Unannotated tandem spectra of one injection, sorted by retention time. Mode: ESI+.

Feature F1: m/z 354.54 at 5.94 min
strong (>30%): 354.54 294.46 354.62 354.51 354.58 280.43
medium (5-30%): 337.46 322.45 319.43 291.41 259.35 336.48 319.47 231.33 273.38 102.16

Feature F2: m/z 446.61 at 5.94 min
strong (>30%): 411.54 446.70 411.57 393.54 379.48 446.66 393.51 351.46 365.49 383.51 379.51 446.63 397.51 333.43 429.60 361.45
medium (5-30%): 429.56 365.52 319.40 301.37

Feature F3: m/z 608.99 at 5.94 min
strong (>30%): 89.15 133.22 591.95
medium (5-30%): 608.99 177.29 592.95 87.13 131.20 221.36
weak (<5%): 90.15 134.22

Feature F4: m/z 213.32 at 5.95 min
strong (>30%): 177.27 149.24 159.24
medium (5-30%): 131.22 107.19 195.30 213.32 95.14 117.19 93.16 79.13 121.22 91.14 135.21 167.27 105.17

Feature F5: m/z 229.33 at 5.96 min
strong (>30%): 109.17 137.20 179.25
medium (5-30%): 183.28 151.23 105.17 81.15 211.31 169.25 177.27 195.30 155.22 123.20 107.19 115.15 141.23 91.14

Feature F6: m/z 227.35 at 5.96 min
strong (>30%): 191.30 99.14 149.24 95.14 209.32
medium (5-30%): 131.22 71.12 145.25 167.24 173.27 105.17 133.20 107.19 109.17 163.27 121.22 135.18

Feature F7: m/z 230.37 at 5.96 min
strong (>30%): 195.29 177.27 213.32 149.24
medium (5-30%): 159.24 107.19 131.22 135.21 95.14 167.27 85.11
weak (<5%): 117.19 93.16 230.37 230.42

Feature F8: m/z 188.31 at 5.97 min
strong (>30%): 83.17 156.26 139.21 111.19 55.11 69.14 128.23 174.29
medium (5-30%): 138.23 157.24 93.16 110.21 55.07 95.18 171.27 121.18 86.18

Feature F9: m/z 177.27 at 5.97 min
strong (>30%): 177.27 159.24 95.14 149.24 131.22 117.19
medium (5-30%): 91.14 93.16 107.19 105.17 79.13 135.21 67.12 83.13 55.07 121.22
weak (<5%): 121.18 177.23 149.17 146.84

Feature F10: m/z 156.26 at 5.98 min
strong (>30%): 55.11 83.17 69.14 111.19 156.26 139.21 110.21 93.16 128.23 67.12
medium (5-30%): 95.18 86.18 55.07 138.23 156.24 121.18 79.13

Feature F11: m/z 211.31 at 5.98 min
strong (>30%): 151.23 107.16
medium (5-30%): 153.21 95.14 109.17 193.28 169.25 179.25 137.16 211.31 105.17 137.20 81.11 165.25 193.36 123.20
weak (<5%): 91.14 211.39

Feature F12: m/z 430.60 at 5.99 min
strong (>30%): 395.53 413.55 377.50 349.47 335.44 367.50 363.47 381.50 317.42 395.56 430.65
medium (5-30%): 289.39 377.53 345.44 430.60 321.45 331.45 430.69

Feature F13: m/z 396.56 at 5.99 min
strong (>30%): 379.52 396.56 361.49 396.63 396.60 333.46 378.53 361.52 365.50 315.44 301.41 343.46 273.38 287.41 319.43 347.46
medium (5-30%): 396.67

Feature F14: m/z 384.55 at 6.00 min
strong (>30%): 349.47 367.50 321.45 384.55 303.42 289.39 331.45 307.42 366.52 331.48 349.51 335.44 384.60 243.34
medium (5-30%): 275.40 271.37

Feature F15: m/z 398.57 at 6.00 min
strong (>30%): 363.50 381.53 398.54 363.47 345.48 398.58 317.45 381.50 303.42 335.48 366.48 285.39 321.45 335.44 303.39 380.51
medium (5-30%): 331.41

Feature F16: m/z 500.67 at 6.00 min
strong (>30%): 465.64 500.80 447.61 465.60 447.57 433.54 433.58 500.70 483.67 419.55 483.63 437.58 401.56 387.53 466.60 405.52 387.49
medium (5-30%): 429.58 466.64 500.74 465.67 373.46

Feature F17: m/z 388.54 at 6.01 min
strong (>30%): 388.60 388.63 353.47 325.45 307.42 371.50 321.42 293.39 335.44 335.48 353.51
medium (5-30%): 275.36 339.44 247.34 219.32 86.18

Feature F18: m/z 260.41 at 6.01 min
strong (>30%): 151.23 167.24 95.14
medium (5-30%): 225.34 260.46 107.16 211.31 153.21 260.42 228.33 185.26 165.25 260.39 97.16
weak (<5%): 179.28

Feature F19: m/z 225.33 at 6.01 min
strong (>30%): 107.16 151.22 167.24 95.14
medium (5-30%): 179.28 161.26 165.25 147.23 207.31 119.20
weak (<5%): 105.17 225.42 81.11 225.34 111.15

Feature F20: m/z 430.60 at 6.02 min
strong (>30%): 397.54 379.51 365.49 397.51 351.49 319.43 415.57 337.46 351.46 347.46 369.48 337.43
medium (5-30%): 333.46 383.51 369.52 301.41 365.45 319.40

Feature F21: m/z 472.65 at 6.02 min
strong (>30%): 117.17 439.60 421.57 103.14 407.54 439.56 393.54 457.62 361.49
medium (5-30%): 393.51 403.54 440.60 373.23 379.51 389.51 246.20 411.57 343.46 379.48 407.50 389.47

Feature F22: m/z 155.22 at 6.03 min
strong (>30%): 111.15 81.15 155.22 114.20 109.17 83.13 127.20 137.20
medium (5-30%): 129.18 79.13 67.12 55.07 95.14 55.11 99.14 85.15 85.11 95.18 114.08 69.10 73.01
weak (<5%): 91.04

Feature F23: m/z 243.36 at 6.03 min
strong (>30%): 151.23 107.16 95.14 167.24
medium (5-30%): 179.28 161.26 153.21 119.20 165.25 225.34 207.31 147.23 107.19 123.20 197.31 111.15 211.27

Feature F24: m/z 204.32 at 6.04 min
strong (>30%): 137.20 109.17
medium (5-30%): 187.28 81.15 173.25 169.25 155.22

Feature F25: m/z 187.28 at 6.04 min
strong (>30%): 137.20 109.17 81.15
medium (5-30%): 79.13 111.15
weak (<5%): 155.22 127.20 67.12

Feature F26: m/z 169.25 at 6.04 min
strong (>30%): 127.20 109.17 169.25 81.15 137.20
medium (5-30%): 141.23 151.23 99.14 85.15 71.12 123.20 79.13 95.14 67.12 95.18 55.07 83.13

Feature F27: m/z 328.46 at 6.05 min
strong (>30%): 299.40
medium (5-30%): 300.40 84.16 81.15 95.18 123.24 173.30 93.16 149.21 107.19 135.21 121.22 163.24 297.43 297.39 181.27

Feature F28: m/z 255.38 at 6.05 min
strong (>30%): 111.15 191.30 177.27 219.32 167.27 195.29 149.24
medium (5-30%): 237.35 139.25 109.17 201.29 255.38 135.21 209.32 163.24 123.20 178.21 135.18 223.27 85.11 177.23

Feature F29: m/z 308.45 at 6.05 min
strong (>30%): 308.53 308.49
medium (5-30%): 308.45 276.40 308.51 290.50 203.31 290.43 272.49 291.41 119.20 308.42 101.16 248.37 276.43 308.56

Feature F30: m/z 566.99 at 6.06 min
strong (>30%): 566.99 548.96
medium (5-30%): 549.97 435.76 322.57 209.37 114.20 228.39
weak (<5%): 436.77 226.42 339.61 453.79 173.55 341.58 323.57 96.18 452.81 227.40 210.38

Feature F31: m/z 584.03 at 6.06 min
strong (>30%): 566.99 567.99
medium (5-30%): 548.96 549.97 435.77 322.57 209.37

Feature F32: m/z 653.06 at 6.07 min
strong (>30%): 89.15 133.22 636.02 653.06
medium (5-30%): 177.29 637.02 87.13 131.20 221.36 175.27

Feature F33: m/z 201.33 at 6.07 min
strong (>30%): 186.29 201.33
medium (5-30%): 151.23 169.25 127.20 123.20 159.27 119.20 143.23 171.25 109.17 95.18 81.15 141.23 137.23 105.17

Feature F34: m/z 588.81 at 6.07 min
strong (>30%): 588.99
medium (5-30%): 535.71
weak (<5%): 553.70 86.18 507.65 588.77 553.74 503.66 259.46 517.68 489.62 457.60 153.21 554.74 571.73 535.67 522.65 588.87 127.16 503.62 475.59 181.27 485.62 155.22 490.67 471.59 539.67 521.64

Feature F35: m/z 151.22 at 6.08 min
strong (>30%): 151.23 95.14 123.20 109.17 81.15
medium (5-30%): 105.17 79.13 95.18 67.12 55.07 133.20 151.26 91.14 93.16 81.11
weak (<5%): 98.61

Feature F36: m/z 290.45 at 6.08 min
strong (>30%): 290.50
medium (5-30%): 290.46 237.35 290.42 255.38 195.29 177.27 219.32 290.39 259.36 241.35
weak (<5%): 273.40 113.17 227.35 111.15 205.29

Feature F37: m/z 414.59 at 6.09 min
strong (>30%): 379.51 397.54 361.49 351.49 333.46 319.43 414.59 365.49 347.46
medium (5-30%): 379.55 379.48 301.41 251.43 315.44 273.38 337.46 365.45 319.40 347.42

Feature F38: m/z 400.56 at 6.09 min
strong (>30%): 400.55 365.48 383.51 365.52 337.46 305.40 347.49
medium (5-30%): 319.43 400.64 351.45 383.55 347.46 323.43 287.38 333.43 259.35

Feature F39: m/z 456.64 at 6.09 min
strong (>30%): 456.65 421.57 439.60 403.54 375.52 421.60 389.51 361.49 407.54 393.54
medium (5-30%): 343.46 421.53 422.57 357.49 315.43 440.60 456.68 407.50 389.47 343.42

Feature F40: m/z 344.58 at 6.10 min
strong (>30%): 102.19 344.58
medium (5-30%): 344.56 123.24 344.53 309.44 81.15 62.12 128.23 309.40 101.12
weak (<5%): 281.38 103.20 263.39 242.42 344.49

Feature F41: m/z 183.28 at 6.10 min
strong (>30%): 137.23 123.20 151.23 165.25 183.28 109.17 95.18 81.15 119.20 114.08 105.17 95.14
medium (5-30%): 67.12 123.24 79.13 109.21 93.16 123.17 55.07 57.00 142.10 132.11 81.11 151.19
weak (<5%): 119.09

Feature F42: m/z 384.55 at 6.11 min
strong (>30%): 367.50 349.47 384.55 303.42 289.39 321.45 331.45 349.51 275.40 261.37 307.42 243.34
medium (5-30%): 335.45 271.37 384.62 317.42

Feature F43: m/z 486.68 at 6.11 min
strong (>30%): 451.61 433.58 405.56 419.55 469.64 341.58 451.64 437.58 391.53 173.54 452.61 401.52 433.62 373.50 486.80 451.57 419.51 469.60
medium (5-30%): 486.71 486.68 468.77

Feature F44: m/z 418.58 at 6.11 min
strong (>30%): 418.64 418.67 383.51 365.49 351.46 323.43 337.46 418.60
medium (5-30%): 305.40 369.48 401.54 333.43 277.38 365.52 201.31 355.49 263.35

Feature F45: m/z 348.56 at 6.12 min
strong (>30%): 348.56 316.50
medium (5-30%): 124.24 317.51
weak (<5%): 199.24 348.52 348.60 348.49 173.54 288.42 313.44 265.33 127.16 217.27 317.43 96.18 229.31 304.53 298.48

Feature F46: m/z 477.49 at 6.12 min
strong (>30%): 277.25 477.50
medium (5-30%): 97.11 477.70 477.66 150.22 477.74 278.25 173.54 459.63
weak (<5%): 169.20

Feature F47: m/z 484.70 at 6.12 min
strong (>30%): 449.59 449.63 467.62 450.59 431.60 484.70 431.56 403.54 389.51 435.56 417.53 468.62 421.57 371.48 467.65 417.57 484.66
medium (5-30%): 407.54 343.46 468.65 484.74

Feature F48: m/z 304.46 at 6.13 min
strong (>30%): 182.30 304.46
medium (5-30%): 82.15 105.14 150.24

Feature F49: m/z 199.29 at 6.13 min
strong (>30%): 139.21 121.18 93.16 111.19 167.24
medium (5-30%): 199.38 55.07 97.16 83.17 74.17 55.11 149.21 109.17 67.12 91.14 79.13 95.18
weak (<5%): 115.09

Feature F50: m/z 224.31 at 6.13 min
strong (>30%): 224.35 114.08 224.31 93.16 183.28 142.10 192.26 196.29 136.21 137.23 164.23 165.22
medium (5-30%): 121.18 123.20 165.25 122.18 160.13 58.12 119.20 132.11 57.00 55.07 73.01 98.07
weak (<5%): 146.85 183.17 146.86 156.13

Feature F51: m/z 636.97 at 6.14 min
strong (>30%): 103.14 173.55
medium (5-30%): 636.97 147.21 89.15 133.22 173.54 636.89 235.35 619.93 619.82 87.13 505.65 601.78 97.12 620.93 167.24 103.18 86.18 317.45 541.72 168.23 165.25
weak (<5%): 285.78 351.67 273.39 115.19 89.93

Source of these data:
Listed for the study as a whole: Synechococcus, environmental samples
Acquired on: Orbitrap ID-X
Run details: method: Orbitrap ID-X, positive mode, MS2; extract: PPL solid-phase extraction
Dataset: DOM Interlab-LCMS 2021 - lab13
Tags: DOM, Interlab study
